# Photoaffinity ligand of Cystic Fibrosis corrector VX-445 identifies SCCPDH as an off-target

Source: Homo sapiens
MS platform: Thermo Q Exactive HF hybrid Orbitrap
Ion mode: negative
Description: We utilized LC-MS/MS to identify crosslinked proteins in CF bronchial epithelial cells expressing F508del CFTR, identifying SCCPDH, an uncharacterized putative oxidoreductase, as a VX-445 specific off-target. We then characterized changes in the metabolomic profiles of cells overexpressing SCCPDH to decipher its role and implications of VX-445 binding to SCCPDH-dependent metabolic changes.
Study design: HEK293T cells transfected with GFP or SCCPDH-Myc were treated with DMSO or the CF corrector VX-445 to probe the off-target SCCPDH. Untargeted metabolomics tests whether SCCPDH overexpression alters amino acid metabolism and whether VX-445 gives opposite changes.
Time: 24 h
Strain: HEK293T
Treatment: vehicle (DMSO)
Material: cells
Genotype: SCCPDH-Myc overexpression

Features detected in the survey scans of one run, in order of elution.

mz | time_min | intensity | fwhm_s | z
112.040 | 5.02 | 1.1e5 | 6 | -
273.966 | 5.02 | 1.0e5 | 6 | 1
268.964 | 5.02 | 6.9e4 | 7 | -
175.037 | 5.02 | 6.3e4 | 5 | -
132.030 | 5.02 | 3.9e4 | 6 | -
367.004 | 5.02 | 3.1e4 | 24 | -
302.991 | 5.02 | 2.6e4 | 16 | -
402.001 | 5.02 | 2.5e4 | 5 | -
463.023 | 5.02 | 2.5e4 | 23 | -
156.030 | 5.02 | 9.6e4 | 6 | -
188.981 | 5.02 | 3.9e4 | 8 | -
393.053 | 5.02 | 5.8e4 | 6 | 1
202.997 | 5.02 | 3.6e4 | 18 | -
334.998 | 5.02 | 3.5e4 | 7 | -
568.102 | 5.03 | 8.0e4 | 4 | 1
220.988 | 5.03 | 5.4e4 | 7 | -
194.988 | 5.03 | 2.8e4 | 43 | -
112.985 | 5.03 | 2.4e5 | 3 | -
252.994 | 5.03 | 4.2e4 | 7 | -
136.862 | 5.04 | 2.7e4 | 1 | -
130.087 | 5.04 | 2.1e5 | 2 | -
139.051 | 5.04 | 2.7e4 | 6 | -
112.985 | 5.05 | 2.6e5 | 1 | -
264.010 | 5.05 | 6.9e4 | 9 | -
243.062 | 5.09 | 4.4e4 | 6 | -
325.066 | 5.09 | 4.1e4 | 4 | -
147.029 | 5.11 | 1.2e5 | 13 | -
197.066 | 5.11 | 9.0e4 | 15 | 1
136.862 | 5.11 | 5.5e4 | 14 | -
280.104 | 5.12 | 7.2e4 | 5 | 1
134.865 | 5.12 | 6.6e4 | 14 | -
132.867 | 5.12 | 1.9e5 | 14 | -
134.864 | 5.13 | 1.0e5 | 14 | -
257.078 | 5.13 | 7.4e4 | 3 | 1
227.960 | 5.13 | 5.1e4 | 5 | -
347.048 | 5.13 | 3.7e4 | 6 | -
247.994 | 5.13 | 2.7e4 | 5 | -
196.022 | 5.13 | 1.5e5 | 7 | -
430.085 | 5.13 | 3.9e4 | 4 | -
279.060 | 5.14 | 2.4e5 | 4 | 1
213.013 | 5.14 | 7.2e4 | 6 | -
185.994 | 5.14 | 4.4e4 | 7 | -
253.908 | 5.14 | 4.0e4 | 5 | -
308.099 | 5.15 | 5.7e4 | 7 | -
255.905 | 5.15 | 2.9e4 | 5 | -
160.841 | 5.16 | 6.7e4 | 8 | -
162.839 | 5.17 | 6.4e4 | 8 | -
171.946 | 5.20 | 2.9e4 | 12 | -
109.040 | 5.22 | 2.6e4 | 48 | -
276.018 | 5.23 | 5.8e4 | 6 | -
189.035 | 5.23 | 2.6e4 | 11 | -
215.033 | 5.23 | 1.3e5 | 5 | 1
187.037 | 5.23 | 8.3e4 | 11 | -
144.923 | 5.23 | 2.6e4 | 18 | -
242.052 | 5.23 | 2.5e4 | 6 | -
146.965 | 5.23 | 3.8e4 | 6 | -
116.928 | 5.24 | 1.6e5 | 13 | -
151.061 | 5.24 | 1.3e5 | 8 | 1
282.085 | 5.24 | 3.8e4 | 5 | -
363.108 | 5.24 | 3.4e4 | 4 | -
198.074 | 5.24 | 7.6e4 | 4 | -
115.920 | 5.25 | 3.2e4 | 14 | -
231.023 | 5.27 | 1.0e5 | 2 | -
131.090 | 5.27 | 4.3e4 | 6 | -
204.004 | 5.27 | 2.8e4 | 2 | -
282.021 | 5.27 | 2.7e4 | 2 | -
98.025 | 5.27 | 8.1e4 | 3 | -
74.025 | 5.27 | 5.2e4 | 3 | -
84.045 | 5.27 | 2.5e4 | 3 | -
326.110 | 5.28 | 1.3e5 | 2 | 1
315.081 | 5.28 | 1.2e5 | 2 | 1
116.035 | 5.28 | 1.1e5 | 3 | -
367.136 | 5.28 | 4.2e4 | 2 | -
104.035 | 5.28 | 3.6e4 | 3 | -
298.115 | 5.28 | 3.4e4 | 2 | -
214.033 | 5.28 | 1.5e5 | 3 | 1
331.055 | 5.29 | 7.3e4 | 2 | -
269.088 | 5.29 | 3.1e4 | 1 | -
179.056 | 5.29 | 8.9e4 | 6 | -
107.025 | 5.29 | 3.4e4 | 38 | -
381.956 | 5.29 | 2.5e4 | 2 | -
230.007 | 5.30 | 1.4e5 | 3 | -
481.892 | 5.30 | 5.1e4 | 3 | -
397.930 | 5.30 | 4.9e4 | 3 | -
565.854 | 5.31 | 4.6e4 | 3 | 1
214.049 | 5.31 | 3.4e4 | 3 | -
649.816 | 5.31 | 2.9e4 | 3 | -
130.957 | 5.32 | 1.7e5 | 1 | -
129.962 | 5.36 | 2.4e5 | 2 | -
927.097 | 5.38 | 4.2e4 | 6 | -
717.193 | 5.38 | 2.5e4 | 2 | -
842.634 | 5.39 | 1.7e5 | 7 | -
927.595 | 5.39 | 1.7e5 | 7 | -
1012.556 | 5.39 | 9.4e4 | 7 | -
1011.058 | 5.39 | 2.9e4 | 7 | -
885.614 | 5.39 | 2.3e5 | 7 | -
843.633 | 5.39 | 2.3e5 | 7 | -
130.963 | 5.39 | 1.9e5 | 6 | -
300.879 | 5.39 | 5.9e4 | 5 | -
887.115 | 5.39 | 5.3e4 | 5 | -
382.848 | 5.40 | 5.1e4 | 5 | -
801.155 | 5.40 | 4.7e4 | 5 | -
1013.057 | 5.40 | 4.0e4 | 3 | 1
299.884 | 5.40 | 3.7e4 | 5 | -
761.172 | 5.40 | 3.3e4 | 6 | -
804.649 | 5.40 | 9.5e4 | 6 | -
971.575 | 5.40 | 9.0e4 | 6 | -
845.632 | 5.40 | 8.2e4 | 7 | -
802.154 | 5.40 | 7.1e4 | 6 | -
759.173 | 5.40 | 4.2e4 | 4 | -
968.576 | 5.40 | 2.0e5 | 7 | 1
759.671 | 5.40 | 1.9e5 | 8 | -
758.672 | 5.40 | 1.7e5 | 6 | -
1011.556 | 5.40 | 1.4e5 | 6 | -
468.801 | 5.40 | 9.5e4 | 5 | -
929.594 | 5.40 | 8.2e4 | 7 | 1
844.135 | 5.40 | 6.0e4 | 7 | -
928.096 | 5.40 | 4.6e4 | 8 | -
1014.553 | 5.40 | 3.0e4 | 6 | -
930.095 | 5.40 | 2.5e4 | 6 | 2
214.919 | 5.41 | 2.2e5 | 5 | -
552.763 | 5.41 | 1.0e5 | 5 | -
926.596 | 5.41 | 1.1e5 | 7 | -
720.687 | 5.41 | 8.9e4 | 6 | -
675.709 | 5.41 | 4.9e4 | 6 | -
760.670 | 5.42 | 1.3e5 | 6 | 1
888.611 | 5.42 | 9.7e4 | 6 | 1
1010.557 | 5.42 | 7.6e4 | 6 | -
845.134 | 5.42 | 4.4e4 | 6 | -
843.135 | 5.42 | 4.3e4 | 7 | -
888.114 | 5.42 | 3.1e4 | 6 | -
717.691 | 5.42 | 1.7e5 | 6 | -
844.632 | 5.42 | 1.6e5 | 8 | -
928.594 | 5.42 | 1.3e5 | 8 | -
384.840 | 5.42 | 9.8e4 | 4 | -
972.573 | 5.42 | 8.3e4 | 7 | 1
886.116 | 5.42 | 6.0e4 | 7 | -
213.924 | 5.42 | 4.5e4 | 5 | -
1012.058 | 5.42 | 4.2e4 | 6 | -
929.096 | 5.42 | 4.1e4 | 5 | -
846.631 | 5.42 | 3.3e4 | 2 | -
718.192 | 5.42 | 3.2e4 | 6 | -
877.627 | 5.42 | 2.5e4 | 3 | -
885.117 | 5.43 | 5.5e4 | 1 | -
674.710 | 5.43 | 4.5e4 | 6 | -
969.077 | 5.43 | 3.0e4 | 4 | -
887.613 | 5.43 | 9.9e4 | 7 | -
1013.555 | 5.43 | 6.4e4 | 7 | -
970.077 | 5.43 | 5.9e4 | 5 | -
676.709 | 5.43 | 3.4e4 | 5 | -
760.173 | 5.44 | 5.0e4 | 7 | -
972.076 | 5.44 | 2.4e4 | 2 | -
835.646 | 5.47 | 2.5e4 | 11 | 1
232.005 | 5.48 | 1.1e5 | 5 | -
112.985 | 5.49 | 1.9e5 | 2 | -
784.680 | 5.50 | 2.6e4 | 4 | 1
567.852 | 5.51 | 2.9e4 | 3 | -
700.717 | 5.51 | 3.0e4 | 4 | -
483.890 | 5.51 | 2.5e4 | 4 | -
399.928 | 5.51 | 2.5e4 | 6 | -
333.092 | 5.52 | 2.9e4 | 4 | -
289.102 | 5.52 | 6.3e4 | 4 | 1
616.755 | 5.52 | 3.3e4 | 6 | -
532.793 | 5.53 | 5.5e4 | 5 | 1
448.832 | 5.53 | 4.9e4 | 5 | 1
364.870 | 5.54 | 6.3e4 | 5 | -
280.909 | 5.54 | 5.2e4 | 6 | -
152.986 | 5.54 | 3.2e4 | 4 | -
196.947 | 5.54 | 2.7e4 | 5 | -
216.031 | 5.55 | 3.0e4 | 5 | -
167.021 | 5.57 | 6.9e4 | 3 | -
134.864 | 5.58 | 3.0e4 | 6 | -
179.056 | 5.59 | 1.4e5 | 5 | 1
269.088 | 5.59 | 5.8e4 | 2 | -
171.946 | 5.60 | 2.9e4 | 2 | -
187.108 | 5.61 | 4.7e4 | 4 | -
105.019 | 5.61 | 3.5e4 | 4 | -
373.010 | 5.61 | 3.0e4 | 34 | -
175.036 | 5.62 | 2.3e5 | 2 | -
187.072 | 5.62 | 1.9e5 | 4 | 1
173.056 | 5.62 | 7.6e4 | 4 | -
128.035 | 5.62 | 6.2e4 | 8 | -
203.067 | 5.62 | 9.8e4 | 4 | 1
555.484 | 5.62 | 6.3e4 | 3 | 1
132.030 | 5.62 | 2.1e5 | 4 | 1
147.029 | 5.62 | 6.5e4 | 5 | -
88.040 | 5.62 | 4.0e4 | 4 | -
174.040 | 5.62 | 2.6e4 | 5 | -
206.103 | 5.63 | 1.5e5 | 4 | -
385.322 | 5.63 | 7.0e4 | 3 | 1
341.004 | 5.63 | 3.1e4 | 35 | -
129.019 | 5.63 | 2.8e4 | 4 | -
175.035 | 5.63 | 2.6e5 | 2 | 1
275.089 | 5.63 | 8.5e4 | 4 | -
173.009 | 5.63 | 6.0e4 | 3 | -
146.082 | 5.63 | 5.5e4 | 4 | -
198.991 | 5.63 | 4.3e4 | 3 | -
100.933 | 5.64 | 1.3e5 | 6 | -
473.245 | 5.64 | 6.1e4 | 4 | 1
243.062 | 5.64 | 5.7e4 | 4 | 1
